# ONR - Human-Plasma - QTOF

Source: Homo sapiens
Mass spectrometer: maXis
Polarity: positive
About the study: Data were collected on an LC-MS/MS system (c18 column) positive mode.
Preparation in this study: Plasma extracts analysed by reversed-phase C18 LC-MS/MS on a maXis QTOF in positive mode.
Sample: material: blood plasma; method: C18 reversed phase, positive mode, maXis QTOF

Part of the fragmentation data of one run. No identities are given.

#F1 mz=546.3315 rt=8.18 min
MZ | int
----- | -----
196.8619 | 3
197.0742 | 4
263.0457 | 6
319.1102 | 39
320.1159 | 7
375.1723 | 100
376.1765 | 21
431.2343 | 37
432.2380 | 14
453.2199 | 3
487.2970 | 17
488.3002 | 6
509.2808 | 33
510.2795 | 7
543.5162 | 3

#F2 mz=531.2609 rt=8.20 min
MZ | int
----- | -----
121.0613 | 2
193.0791 | 2
255.1183 | 2
319.1122 | 2
361.2355 | 7
362.2360 | 2
375.1770 | 4
529.3476 | 3
531.2603 | 100

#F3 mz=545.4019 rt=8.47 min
MZ | int
----- | -----
82.9458 | 4
117.0917 | 5
494.0169 | 3
505.3396 | 4
543.2973 | 3
545.4010 | 100

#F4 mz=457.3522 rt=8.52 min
MZ | int
----- | -----
80.9490 | 4
123.0428 | 7
343.2231 | 36
344.2261 | 4
345.2375 | 5
457.3478 | 100

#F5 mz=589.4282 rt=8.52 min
MZ | int
----- | -----
343.2228 | 6
345.2397 | 6
587.5457 | 13
589.4278 | 100

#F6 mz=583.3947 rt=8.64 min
MZ | int
----- | -----
581.3452 | 4
583.3917 | 100

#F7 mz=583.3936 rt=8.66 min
MZ | int
----- | -----
581.3769 | 4
583.3922 | 100

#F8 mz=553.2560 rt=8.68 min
MZ | int
----- | -----
298.3459 | 5
419.1861 | 8
420.1877 | 4
550.6309 | 100
551.6309 | 45
553.2567 | 99

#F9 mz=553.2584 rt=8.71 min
MZ | int
----- | -----
298.3474 | 5
311.2932 | 4
361.2329 | 3
550.6314 | 100
551.3527 | 4
551.6335 | 55
553.2578 | 42

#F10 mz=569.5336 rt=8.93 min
MZ | int
----- | -----
99.0635 | 5
113.0775 | 3
117.0368 | 4
117.0732 | 3
123.0416 | 3
131.0905 | 3
223.0981 | 3
239.2335 | 3
295.2883 | 4
313.2934 | 4
317.2518 | 7
318.2521 | 3
331.3031 | 4
551.5211 | 18
552.5235 | 6
566.6249 | 4
567.3508 | 4
569.5331 | 100

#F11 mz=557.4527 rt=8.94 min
MZ | int
----- | -----
123.0408 | 40
137.0571 | 21
140.0709 | 21
181.0824 | 25
198.8630 | 31
223.0632 | 54
224.0630 | 24
237.1098 | 34
267.1184 | 23
281.0519 | 30
285.0131 | 39
299.0621 | 32
301.2130 | 100
355.0680 | 43
356.0668 | 33
357.0658 | 40
372.1016 | 23
373.1019 | 23

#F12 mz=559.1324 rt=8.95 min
MZ | int
----- | -----
80.9500 | 3
123.0400 | 3
197.0810 | 3
223.0610 | 5
224.0629 | 4
225.0564 | 6
251.1246 | 3
255.1221 | 3
281.0475 | 3
283.0516 | 3
299.0657 | 3
301.0609 | 4
301.2108 | 3
355.0705 | 3
356.0725 | 3
357.0739 | 3
373.0901 | 3
559.1307 | 100

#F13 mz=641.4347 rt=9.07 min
MZ | int
----- | -----
283.2653 | 31
284.2654 | 13
311.2953 | 14
312.2991 | 8
638.6106 | 8
641.4338 | 100

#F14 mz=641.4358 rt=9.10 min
MZ | int
----- | -----
123.0407 | 5
221.1129 | 3
237.1101 | 4
255.2338 | 3
283.2625 | 15
284.2690 | 3
311.2928 | 11
447.2982 | 3
638.4091 | 3
638.6123 | 5
641.4338 | 100

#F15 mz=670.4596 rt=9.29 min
MZ | int
----- | -----
95.0887 | 6
123.0395 | 5
221.1170 | 7
311.2922 | 13
312.3037 | 8
670.4566 | 100

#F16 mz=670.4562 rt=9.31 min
MZ | int
----- | -----
311.2974 | 11
668.6188 | 3
670.4550 | 100

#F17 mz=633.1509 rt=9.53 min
MZ | int
----- | -----
73.0462 | 2
123.0417 | 4
184.8907 | 2
223.0649 | 3
224.0664 | 2
225.0583 | 3
281.0545 | 2
282.0529 | 2
285.0114 | 3
287.0092 | 3
299.0722 | 3
355.0744 | 5
356.0726 | 5
357.0695 | 9
358.0700 | 3
361.0272 | 3
373.0976 | 3
633.1516 | 100

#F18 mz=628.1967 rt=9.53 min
MZ | int
----- | -----
73.0474 | 12
223.0646 | 45
224.0653 | 8
225.0437 | 12
266.9994 | 17
281.0533 | 16
285.0113 | 35
286.0096 | 8
299.0620 | 44
300.0658 | 10
331.1039 | 9
341.0178 | 9
355.0694 | 100
356.0703 | 32
357.0681 | 17
359.0280 | 29
371.1016 | 19
429.0892 | 12

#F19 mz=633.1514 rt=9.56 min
MZ | int
----- | -----
123.0428 | 2
223.0661 | 6
225.0616 | 4
227.0412 | 2
268.9962 | 2
285.0109 | 4
287.0052 | 4
299.0658 | 2
301.0623 | 2
331.1006 | 3
355.0725 | 7
356.0734 | 7
357.0704 | 11
358.0648 | 3
359.0303 | 2
373.1018 | 3
431.0879 | 3
633.1511 | 100

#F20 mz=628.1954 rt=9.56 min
MZ | int
----- | -----
73.0470 | 9
223.0648 | 60
225.0433 | 24
266.9985 | 14
281.0509 | 23
285.0110 | 37
286.0092 | 12
299.0591 | 31
300.0641 | 13
341.0159 | 11
355.0704 | 100
356.0720 | 28
357.0689 | 22
359.0267 | 13
360.0291 | 9
371.1015 | 18
372.1020 | 11
429.0873 | 9

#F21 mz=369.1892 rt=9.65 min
MZ | int
----- | -----
80.9478 | 48
123.0431 | 54
183.0629 | 52
266.9972 | 100

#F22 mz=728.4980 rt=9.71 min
MZ | int
----- | -----
191.0673 | 5
197.0768 | 5
211.0929 | 6
212.0992 | 5
393.2959 | 6
685.4391 | 5
728.4981 | 100

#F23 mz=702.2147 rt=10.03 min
MZ | int
----- | -----
149.0436 | 9
223.0630 | 39
225.0450 | 20
266.9992 | 14
281.0494 | 18
285.0100 | 13
297.0822 | 14
299.0644 | 26
300.0634 | 10
341.0207 | 21
342.0205 | 9
355.0696 | 100
356.0707 | 39
357.0675 | 28
359.0291 | 29
371.0989 | 24
429.0911 | 17
430.0899 | 16

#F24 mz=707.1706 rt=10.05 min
MZ | int
----- | -----
223.0655 | 6
224.0646 | 2
225.0453 | 3
283.0531 | 3
285.0130 | 2
287.0095 | 3
299.0630 | 4
301.0559 | 2
302.0587 | 2
343.0153 | 3
355.0703 | 6
356.0725 | 6
357.0695 | 10
359.0258 | 4
361.0281 | 4
373.1016 | 3
431.0877 | 2
707.1673 | 100

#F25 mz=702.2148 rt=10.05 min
MZ | int
----- | -----
149.0450 | 20
167.0567 | 12
223.0634 | 46
225.0448 | 20
267.0007 | 19
281.0515 | 25
285.0104 | 37
299.0642 | 30
300.0623 | 15
341.0169 | 34
355.0688 | 100
356.0714 | 46
357.0692 | 20
359.0291 | 45
360.0298 | 17
371.0994 | 29
429.0894 | 22
430.0881 | 11

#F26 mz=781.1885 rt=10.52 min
MZ | int
----- | -----
223.0635 | 4
224.0642 | 3
225.0453 | 3
283.0483 | 5
284.8130 | 2
299.0668 | 3
300.0613 | 3
301.0596 | 2
355.0717 | 7
356.0717 | 8
357.0663 | 7
359.0317 | 4
361.0321 | 3
371.1033 | 4
372.1045 | 2
373.0981 | 4
431.0859 | 4
781.1881 | 100

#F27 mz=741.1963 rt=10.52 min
MZ | int
----- | -----
147.0661 | 18
149.0438 | 34
167.0548 | 31
221.0829 | 26
225.0415 | 29
239.0973 | 20
281.0522 | 56
282.0540 | 15
299.0627 | 100
300.0607 | 25
301.0602 | 21
341.0186 | 29
344.9771 | 15
355.0693 | 27
359.0305 | 45
360.0294 | 18
415.0383 | 31
429.0924 | 16

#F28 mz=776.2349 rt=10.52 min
MZ | int
----- | -----
223.0640 | 38
224.0625 | 10
267.0016 | 10
281.0527 | 20
285.0083 | 16
297.0832 | 14
299.0621 | 40
300.0636 | 10
301.0612 | 11
341.0175 | 17
355.0702 | 100
356.0715 | 31
357.0703 | 22
359.0297 | 36
360.0299 | 12
371.0996 | 32
372.1015 | 11
429.0879 | 20

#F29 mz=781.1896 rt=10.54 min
MZ | int
----- | -----
123.0413 | 2
137.0581 | 2
149.0427 | 2
223.0620 | 3
225.0592 | 2
239.0953 | 3
281.0530 | 2
297.0814 | 2
299.0638 | 5
301.0627 | 4
355.0698 | 8
356.0660 | 6
357.0726 | 8
358.0648 | 4
360.0351 | 2
371.0967 | 2
373.0934 | 2
781.1873 | 100

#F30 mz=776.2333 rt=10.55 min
MZ | int
----- | -----
73.0476 | 11
223.0634 | 34
225.0424 | 13
281.0497 | 17
282.0525 | 11
285.0083 | 20
297.0817 | 9
299.0618 | 42
341.0182 | 17
343.0170 | 12
355.0701 | 100
356.0710 | 23
357.0677 | 27
359.0286 | 32
360.0248 | 9
371.0983 | 35
372.1061 | 11
429.0913 | 23

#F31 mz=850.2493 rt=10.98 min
MZ | int
----- | -----
223.0644 | 15
225.0440 | 8
281.0502 | 11
285.0129 | 12
297.0813 | 11
299.0618 | 34
341.0164 | 10
355.0700 | 100
356.0741 | 29
357.0747 | 15
359.0316 | 30
360.0314 | 8
371.1001 | 44
372.1027 | 16
429.0877 | 24
430.0880 | 13
445.1176 | 13
446.1228 | 9

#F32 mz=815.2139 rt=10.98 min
MZ | int
----- | -----
73.0474 | 13
147.0663 | 18
149.0434 | 35
221.0837 | 22
225.0423 | 22
239.0957 | 46
281.0539 | 29
282.0535 | 14
285.0103 | 25
299.0616 | 48
300.0614 | 13
301.0564 | 14
344.9807 | 14
355.0691 | 100
356.0679 | 30
357.0655 | 18
359.0304 | 26
416.0343 | 13

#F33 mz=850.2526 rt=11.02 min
MZ | int
----- | -----
223.0647 | 20
266.9988 | 14
281.0510 | 18
285.0061 | 14
297.0816 | 11
299.0604 | 29
300.0610 | 9
341.0220 | 13
355.0691 | 100
356.0706 | 25
357.0687 | 18
359.0305 | 20
360.0241 | 12
371.0983 | 36
372.1006 | 13
373.0977 | 11
429.0899 | 19
430.0878 | 11

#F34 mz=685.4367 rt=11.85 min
MZ | int
----- | -----
685.4368 | 100

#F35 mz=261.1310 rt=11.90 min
MZ | int
----- | -----
204.1400 | 5
259.1171 | 7
261.1301 | 100

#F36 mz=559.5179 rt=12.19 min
MZ | int
----- | -----
80.9492 | 4
107.9651 | 4
123.0393 | 8
125.0201 | 4
137.0572 | 3
177.0878 | 4
181.0857 | 7
193.0825 | 3
197.0775 | 3
209.0800 | 6
211.0899 | 3
223.0969 | 4
237.1100 | 6
255.1217 | 4
357.1512 | 3
557.4276 | 6
557.4901 | 4
559.5171 | 100

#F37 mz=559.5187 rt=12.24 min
MZ | int
----- | -----
80.9491 | 4
123.0404 | 9
132.9859 | 4
137.0553 | 5
177.0863 | 4
181.0798 | 5
195.1005 | 6
205.0433 | 5
209.0779 | 8
223.0930 | 8
237.1093 | 4
251.1210 | 4
255.1181 | 4
311.1483 | 4
557.2971 | 5
557.4430 | 5
557.4957 | 6
559.5186 | 100

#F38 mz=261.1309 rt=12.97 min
MZ | int
----- | -----
147.0776 | 4
164.1035 | 4
259.1131 | 4
261.1302 | 100

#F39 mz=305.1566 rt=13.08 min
MZ | int
----- | -----
80.9492 | 8
82.9473 | 6
91.0554 | 7
184.8901 | 8
212.2371 | 6
303.1392 | 24
305.1569 | 100

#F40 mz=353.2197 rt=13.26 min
MZ | int
----- | -----
83.0607 | 6
84.9586 | 6
124.0875 | 22
148.0872 | 74
149.0901 | 7
149.9402 | 6
178.8905 | 7
188.9149 | 5
230.1411 | 100
231.1395 | 25
232.8920 | 5

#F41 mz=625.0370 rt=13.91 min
MZ | int
----- | -----
477.9901 | 4
540.0062 | 12
558.0151 | 4
622.0288 | 100
623.0314 | 17

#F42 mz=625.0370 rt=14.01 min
MZ | int
----- | -----
477.9898 | 4
540.0063 | 11
558.0162 | 4
622.0286 | 100
623.0319 | 17
